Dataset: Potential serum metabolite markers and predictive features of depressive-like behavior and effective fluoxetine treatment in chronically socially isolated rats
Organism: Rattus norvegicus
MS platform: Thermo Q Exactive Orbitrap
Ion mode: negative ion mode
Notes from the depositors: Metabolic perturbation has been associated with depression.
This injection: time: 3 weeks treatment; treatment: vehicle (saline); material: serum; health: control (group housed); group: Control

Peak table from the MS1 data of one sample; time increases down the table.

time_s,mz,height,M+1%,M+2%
1624,158.8477,1.7e5,-,-
1624,116.9085,1.4e5,-,-
1624,190.8593,1.8e4,-,-
1624,162.8333,1.5e4,-,-
1624,151.0411,1.3e4,-,-
1624,149.9981,1.1e4,-,-
1624,142.8696,9.5e3,-,-
1631,89.0160,3.0e4,-,-
1631,286.7696,8.4e3,-,-
1631,94.0395,8.1e3,-,-
1634,89.0482,3.4e4,-,-
1634,89.0371,9.1e3,-,-
1638,138.0320,3.7e4,-,-
1638,160.8500,1.3e4,-,-
1641,163.8738,2.8e4,-,-
1641,162.8472,1.6e4,-,-
1641,315.8331,1.2e4,-,-
1644,75.0089,2.6e5,-,-
1648,86.0002,2.8e5,-,-
1648,129.0570,2.0e5,-,-
1648,118.9054,1.4e5,-,-
1648,191.8559,1.4e5,-,-
1648,83.0255,1.0e5,-,-
1648,66.0097,9.9e4,-,-
1648,166.8340,7.5e4,-,-
1648,73.9707,6.7e4,-,-
1648,163.8406,5.4e4,-,-
1648,145.0518,4.0e4,-,-
1648,89.0355,2.9e4,-,-
1648,124.8924,2.3e4,-,-
1648,137.9063,1.4e4,-,-
1648,185.8966,1.1e4,-,-
1648,288.7665,1.1e4,-,-
1648,144.9928,8.4e3,-,-
1651,141.8691,3.9e5,-,-
1651,143.8662,2.3e5,-,-
1651,214.8806,1.9e5,-,-
1651,89.0223,1.6e5,-,-
1651,122.8955,9.0e4,-,-
1651,185.8664,8.3e4,-,-
